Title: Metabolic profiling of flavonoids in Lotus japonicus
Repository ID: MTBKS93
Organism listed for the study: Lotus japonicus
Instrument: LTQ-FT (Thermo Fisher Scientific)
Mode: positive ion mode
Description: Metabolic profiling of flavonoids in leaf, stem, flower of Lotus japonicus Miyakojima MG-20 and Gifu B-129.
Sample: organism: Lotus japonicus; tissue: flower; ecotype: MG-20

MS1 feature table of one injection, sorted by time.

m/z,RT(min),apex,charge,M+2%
378.0349,45.33,6.6e4,1,-
1115.5260,45.35,2.1e4,1,-
810.3919,45.36,7.1e4,-,-
381.0334,45.36,2.1e4,-,-
559.3540,45.36,1.7e4,-,-
229.1385,45.37,7.5e4,-,-
266.2324,45.39,2.8e4,1,-
207.1587,45.40,7.0e4,-,-
249.2059,45.43,4.0e4,-,-
1207.5725,45.43,3.1e4,1,22
651.3022,45.43,2.6e4,-,-
583.3322,45.43,2.2e4,-,-
600.3589,45.44,2.0e4,-,-
249.2058,45.49,3.7e4,-,-
271.1878,45.49,3.4e4,-,-
551.3430,45.50,3.8e4,-,-
791.2753,45.50,2.9e4,1,-
376.0379,45.52,7.1e4,-,-
826.3122,45.52,2.1e4,1,-
810.3880,45.56,8.0e4,-,-
249.2058,45.57,3.4e4,-,-
673.2327,45.59,2.2e4,-,-
957.5045,45.60,3.8e4,-,-
668.2755,45.60,2.1e4,-,-
1254.6092,45.60,1.6e4,-,-
378.0350,45.61,7.1e4,-,-
1101.6544,45.61,2.1e4,-,-
266.2324,45.63,3.1e4,-,-
1274.5848,45.63,2.2e4,-,-
550.8485,45.63,1.8e4,-,-
1119.5571,45.66,2.9e4,1,-
1273.5814,45.68,3.3e4,-,-
1246.5929,45.68,3.0e4,1,-
958.5079,45.68,2.3e4,1,-
625.8010,45.68,2.0e4,2,-
540.6112,45.69,3.9e4,-,-
1245.5889,45.71,4.4e4,-,-
1101.6552,45.71,2.0e4,1,-
249.2059,45.72,3.9e4,-,-
937.4785,45.72,2.5e4,1,-
579.1671,45.75,1.8e4,-,-
551.3447,45.76,2.3e4,-,-
376.0379,45.79,6.6e4,-,-
610.2690,45.80,6.9e4,-,-
1237.5840,45.80,2.7e4,1,-
550.8483,45.80,1.8e4,-,-
595.1547,45.83,2.3e4,-,-
266.2324,45.83,3.0e4,-,-
304.6407,45.83,1.6e4,-,-
378.0350,45.85,7.3e4,-,-
266.2325,45.88,3.1e4,-,-
376.0379,45.90,7.6e4,-,-
429.1753,45.90,2.7e4,1,-
628.3537,45.90,1.9e4,-,-
249.2058,45.91,3.6e4,-,-
593.3167,45.91,1.7e4,-,-
540.6146,45.94,4.1e4,-,-
271.1878,45.96,3.2e4,-,-
550.8478,45.96,1.9e4,-,-
379.0383,45.96,1.7e4,-,-
1245.5888,45.97,5.7e4,1,32
937.4786,45.99,2.4e4,-,-
1261.5841,46.05,2.6e4,-,-
550.8468,46.05,1.7e4,-,-
897.2805,46.07,5.6e4,1,14
207.1615,46.08,9.1e4,-,-
1127.6862,46.08,2.0e4,-,-
938.2769,46.09,1.8e4,-,-
1262.5873,46.10,1.8e4,-,-
631.2955,46.10,1.6e4,2,-
249.2058,46.12,4.6e4,-,-
932.3180,46.12,3.6e4,-,-
271.1878,46.12,3.2e4,-,-
507.3159,46.12,2.3e4,-,-
1140.6107,46.12,3.7e4,-,-
547.3087,46.13,2.6e4,-,-
525.3268,46.15,5.4e4,-,-
266.2324,46.15,3.2e4,1,-
378.0349,46.16,6.7e4,-,-
249.2059,46.16,3.6e4,-,-
610.2707,46.22,8.5e4,-,-
376.0379,46.24,7.3e4,-,-
249.2059,46.24,4.2e4,1,-
266.2324,46.29,2.8e4,-,-
271.1878,46.35,3.4e4,-,-
1123.6389,46.37,9.0e4,-,-
304.6406,46.37,1.6e4,-,-
610.2656,46.37,6.5e4,-,-
559.3541,46.37,2.3e4,-,-
552.3573,46.37,1.7e4,-,-
943.5256,46.38,4.4e4,1,-
1140.6539,46.38,4.4e4,-,-
266.2324,46.38,3.0e4,-,-
380.0321,46.38,2.4e4,-,-
551.3353,46.41,2.3e4,-,-
249.2059,46.41,3.8e4,-,-
1339.6427,46.41,2.6e4,-,-
376.0379,46.43,7.9e4,-,-
271.1878,46.43,2.9e4,-,-
1337.6363,46.44,8.1e4,1,-
266.2324,46.48,3.4e4,-,-
810.3926,46.50,8.9e4,-,-
1141.6553,46.50,3.4e4,-,-
611.2871,46.50,2.1e4,-,-
271.1878,46.51,3.0e4,-,-
815.9913,46.51,1.7e4,-,-
540.6140,46.53,3.6e4,-,-
250.2089,46.53,2.3e4,-,-
266.2324,46.54,3.3e4,-,-
673.2844,46.55,6.1e4,1,-
272.1907,46.55,2.5e4,-,-
674.1281,46.55,1.7e4,-,-
378.0350,46.55,7.2e4,-,-
380.0320,46.55,2.4e4,-,-
562.3336,46.55,2.2e4,-,-
325.6516,46.57,2.1e4,2,-
1101.6550,46.57,2.0e4,-,-
652.3060,46.58,9.4e4,1,-
1119.5575,46.58,3.7e4,1,23
680.3122,46.62,2.7e4,-,-
249.2059,46.63,3.9e4,-,-
266.2324,46.63,2.9e4,-,-
271.1878,46.63,2.6e4,-,-
471.2199,46.65,5.1e4,-,-
466.2646,46.68,3.7e4,1,-
207.1613,46.69,1.1e5,-,-
1121.7319,46.69,1.7e4,-,-
266.2324,46.71,3.2e4,-,-
551.3388,46.73,3.2e4,-,-
1126.6395,46.77,4.0e4,-,-
260.1107,46.78,8.8e4,-,-
377.0431,46.78,4.0e4,-,-
249.2059,46.84,3.5e4,1,-
1101.6551,46.84,2.1e4,-,-
550.8483,46.87,2.0e4,-,-
271.1878,46.90,2.8e4,-,-
235.1803,46.91,1.8e4,-,-
249.2058,46.93,3.8e4,-,-
266.2324,46.93,3.2e4,-,-
610.2703,46.95,5.4e4,-,-
811.3956,46.95,3.1e4,-,-
1119.5572,46.96,1.7e4,-,-
374.5574,46.98,1.8e4,-,-
376.0379,47.01,7.5e4,-,-
378.0350,47.01,7.4e4,-,-
666.3327,47.01,1.9e4,-,-
1139.6132,47.02,3.2e4,-,-
304.6405,47.05,1.7e4,-,-
713.3224,47.07,1.9e4,-,-
525.3267,47.07,1.7e4,-,-
730.3490,47.09,2.8e4,-,-
378.0349,47.12,7.0e4,-,-
272.1905,47.13,2.3e4,-,-
562.8348,47.14,2.4e4,-,-
1139.6147,47.17,3.3e4,-,-
266.2324,47.21,3.2e4,-,-
271.1878,47.21,3.0e4,-,-
250.2084,47.22,3.6e4,-,-
380.0325,47.24,4.9e4,1,-
376.0378,47.29,7.2e4,-,-
562.8430,47.29,1.9e4,-,-
816.9611,47.30,1.9e4,-,-
249.2058,47.30,3.7e4,-,-
304.6406,47.30,1.6e4,2,-
378.0349,47.32,6.3e4,-,-
271.1878,47.32,3.2e4,-,-
810.3949,47.36,8.7e4,-,-
378.0348,47.38,7.3e4,-,-
266.2324,47.40,3.1e4,-,-
1139.6139,47.42,3.2e4,-,-
570.3232,47.42,2.1e4,-,-
376.0379,47.43,7.5e4,-,-
250.2117,47.44,4.8e4,-,-
551.3526,47.47,6.9e4,-,-
477.2833,47.47,1.7e4,-,-
550.8481,47.48,2.1e4,-,-
859.3929,47.49,2.1e4,-,-
812.9900,47.50,2.1e4,-,-
249.2058,47.51,3.4e4,-,-
854.4376,47.52,3.2e4,1,-
266.2323,47.52,3.1e4,-,-
378.0349,47.54,7.3e4,1,-
891.4188,47.54,2.3e4,1,-
540.9467,47.56,6.2e4,-,-
680.3120,47.57,4.0e4,1,-
249.2059,47.57,3.6e4,-,-
886.4635,47.59,3.0e4,1,-
271.1878,47.60,2.8e4,-,-
266.2324,47.63,3.1e4,-,-
1109.6573,47.64,2.1e4,-,-
551.8540,47.65,1.8e4,-,-
304.6405,47.67,1.8e4,-,-
559.3504,47.67,2.0e4,-,-
1119.7250,47.70,8.6e4,-,-
376.0379,47.71,7.6e4,-,-
562.8419,47.71,1.7e4,2,-
235.1802,47.71,1.6e4,-,-
1120.7279,47.74,3.6e4,-,-
845.2833,47.74,1.9e4,-,-
840.3278,47.76,4.3e4,-,-
1139.5983,47.77,4.6e4,-,-
805.2906,47.77,4.3e4,-,-
810.3773,47.78,7.7e4,-,-
1119.6849,47.78,2.0e4,-,-
249.2058,47.79,3.8e4,1,-
271.1877,47.79,2.8e4,1,-
550.8482,47.81,2.2e4,-,-
806.2941,47.81,2.0e4,-,-
841.3314,47.81,1.8e4,-,-
304.6405,47.84,1.7e4,-,-
235.1803,47.84,1.6e4,-,-
249.2059,47.87,3.4e4,-,-
651.3021,47.87,1.9e4,1,-
271.1877,47.90,2.9e4,-,-
1101.6549,47.90,2.4e4,-,-
380.0316,47.92,6.1e4,-,-
1139.6505,47.96,6.1e4,-,-
249.2058,47.96,4.1e4,-,-
266.2324,47.96,3.5e4,-,-
540.6125,48.02,3.4e4,-,-
271.1878,48.06,2.9e4,-,-
1101.6551,48.06,2.1e4,-,-
1119.6770,48.07,3.5e4,-,-
271.1878,48.10,2.6e4,1,-
266.2324,48.15,3.0e4,-,-
377.0424,48.16,5.3e4,-,-
1139.6163,48.16,2.9e4,-,-
561.8317,48.17,3.5e4,-,-
840.3280,48.17,1.8e4,-,-
540.9478,48.19,5.1e4,-,-
266.2323,48.20,3.3e4,-,-
1101.6548,48.20,2.3e4,-,-
805.2908,48.20,2.2e4,-,-
304.6405,48.20,1.8e4,-,-
249.2059,48.21,3.6e4,-,-
380.0320,48.21,2.4e4,-,-
271.1877,48.24,2.8e4,-,-
610.2839,48.25,1.0e5,-,-
1139.4595,48.25,4.5e4,-,-
304.6402,48.26,1.7e4,-,-
271.1877,48.31,2.9e4,1,-
271.1878,48.37,2.9e4,1,-
266.2324,48.37,2.7e4,-,-
380.0320,48.37,2.6e4,-,-
249.2059,48.39,3.9e4,-,-
376.0379,48.40,8.3e4,-,-
266.2324,48.42,2.9e4,-,-
608.2546,48.42,2.5e4,-,-
1126.6487,48.43,2.1e4,-,-
550.8482,48.46,2.1e4,-,-
376.0379,48.50,7.7e4,-,-
378.0350,48.51,7.6e4,-,-
540.6119,48.52,3.9e4,-,-
304.6405,48.53,1.7e4,-,-
249.2058,48.54,3.6e4,-,-
709.3638,48.54,2.3e4,-,-
266.2324,48.59,3.2e4,-,-
376.0379,48.62,7.2e4,-,-
562.8429,48.62,2.0e4,-,-
1119.3435,48.63,4.8e4,-,-
810.3906,48.66,8.8e4,-,-
378.0350,48.67,7.0e4,-,-
249.2059,48.67,4.3e4,1,-
570.3252,48.68,2.1e4,-,-
271.1878,48.70,3.4e4,1,-
380.0221,48.74,8.9e4,-,-
271.1878,48.79,2.8e4,-,-
249.2058,48.82,3.7e4,-,-
260.1118,48.85,5.2e4,-,-
266.2323,48.86,3.3e4,-,-
1126.6417,48.86,2.5e4,-,-
376.0379,48.90,7.8e4,-,-
1126.6862,48.91,7.8e4,-,-
433.1129,48.91,2.8e4,-,-
1139.6033,48.94,4.1e4,1,-
304.6405,48.95,1.7e4,-,-
1139.4502,48.96,2.9e4,-,-
631.2777,48.96,2.6e4,-,-
266.2324,49.00,3.2e4,-,-
271.1878,49.09,3.5e4,-,-
752.3331,49.11,3.8e4,1,-
986.4066,49.14,2.7e4,1,-
266.2324,49.17,3.3e4,1,-
376.0379,49.25,6.6e4,-,-
378.0350,49.26,6.6e4,-,-
537.2904,49.26,2.0e4,-,-
249.2059,49.28,4.0e4,1,-
271.1878,49.28,3.0e4,-,-
577.1549,49.28,3.0e4,1,-
995.4814,49.29,1.7e4,-,-
633.2788,49.30,9.4e4,-,-
554.3169,49.31,3.0e4,-,-
378.0350,49.33,7.7e4,-,-
633.2916,49.33,6.3e4,1,-
975.5061,49.33,2.3e4,-,-
266.2324,49.37,2.9e4,-,-
610.2698,49.40,8.0e4,-,-
1139.6103,49.40,4.3e4,-,-
376.0379,49.40,7.2e4,-,-
1126.6483,49.44,2.5e4,-,-
742.3852,49.45,2.1e4,-,-
271.1877,49.47,2.9e4,1,-
707.3482,49.48,1.6e4,-,-
551.8477,49.49,3.5e4,-,-
266.2324,49.50,2.8e4,-,-
551.8541,49.50,1.8e4,-,-
235.1803,49.51,1.7e4,-,-
611.2870,49.52,2.0e4,-,-
249.2059,49.54,4.0e4,-,-
600.2703,49.54,1.7e4,-,-
481.0972,49.55,2.4e4,-,-
610.2755,49.57,6.1e4,-,-
376.0379,49.58,7.2e4,-,-
266.2323,49.59,3.1e4,-,-
540.9461,49.60,4.5e4,-,-
271.1878,49.65,3.3e4,-,-
266.2324,49.65,2.6e4,-,-
614.2738,49.69,1.8e4,-,-
550.8479,49.70,1.8e4,1,-
1126.6352,49.74,3.9e4,-,-
249.2058,49.75,3.6e4,-,-
266.2323,49.75,3.1e4,-,-
540.6120,49.81,1.8e4,-,-
378.0350,49.83,6.8e4,-,-
250.2094,49.85,2.9e4,-,-
249.2059,49.86,3.3e4,-,-
380.0320,49.86,2.9e4,-,-
1126.6434,49.87,3.3e4,-,-
561.8395,49.94,8.4e4,2,-
266.2324,49.94,2.9e4,-,-
562.3336,49.94,2.6e4,2,-
374.5642,49.94,1.7e4,3,-
550.8483,49.95,1.9e4,-,-
540.9454,49.99,4.4e4,-,-
609.2716,50.78,5.7e4,-,-
308.0000,50.90,4.7e4,-,-
810.3961,50.98,9.5e4,-,-
810.3948,51.07,1.0e5,-,-
814.9592,51.07,2.7e4,-,-
308.0013,51.09,9.3e4,-,-
1163.6107,51.09,4.8e4,-,-
478.9850,51.10,5.6e4,-,-
309.9943,51.18,6.4e4,-,-
1101.6523,51.22,2.8e4,1,-
550.8481,51.22,2.2e4,1,-
480.9864,51.23,6.5e4,1,-
810.8923,51.26,1.8e4,-,-
405.4581,51.26,1.6e4,-,-
818.9538,51.31,1.8e4,-,-
609.2714,51.34,1.1e5,-,-
482.9831,51.35,4.7e4,-,-
478.9874,51.39,6.5e4,-,-
816.9636,51.39,3.2e4,-,-
611.2865,51.39,1.6e4,-,-
480.9831,51.42,1.0e5,-,-
551.8523,51.42,5.1e4,-,-
815.9690,51.42,1.9e4,-,-
1101.6517,51.42,1.9e4,-,-
308.0012,51.43,6.7e4,-,-
814.9625,51.45,5.7e4,-,-
812.9681,51.45,2.7e4,-,-
309.9979,51.46,3.4e4,-,-
480.9850,51.51,9.1e4,-,-
480.9826,51.57,7.7e4,-,-
609.2629,51.61,5.7e4,-,-
309.9975,51.62,4.3e4,-,-
816.9583,51.62,2.2e4,-,-
551.3469,51.70,5.8e4,-,-
378.0362,51.70,3.4e4,-,-
478.9762,51.71,8.7e4,-,-
309.9960,51.71,8.6e4,-,-
482.9826,51.71,6.3e4,-,-
818.9549,51.71,4.8e4,-,-
405.4584,51.73,1.6e4,-,-
540.9441,51.73,4.9e4,-,-
1164.6230,51.76,3.9e4,-,-
478.9861,51.78,9.3e4,-,-
812.9662,51.81,4.0e4,-,-
816.9648,51.84,3.5e4,-,-
814.9644,51.84,3.1e4,-,-
550.8482,51.89,1.9e4,-,-
1102.6554,51.89,1.7e4,-,-
1163.5723,51.98,1.8e4,-,-
818.9538,52.03,2.4e4,-,-
307.9991,52.06,5.8e4,-,-
482.9798,52.09,5.3e4,-,-
309.9968,52.17,6.3e4,-,-
818.9608,52.17,1.9e4,-,-
480.9822,52.18,7.9e4,-,-
814.9624,52.18,2.9e4,-,-
812.9658,52.20,2.1e4,-,-
405.4584,52.21,1.8e4,-,-
478.9878,52.26,1.1e5,-,-
816.9667,52.26,4.9e4,-,-
1101.6524,52.30,1.9e4,-,-
378.0349,52.34,1.7e4,-,-
405.4582,52.35,1.8e4,-,-
478.9845,52.36,9.0e4,-,-
482.9806,52.36,7.5e4,-,-
482.9788,52.44,4.7e4,-,-
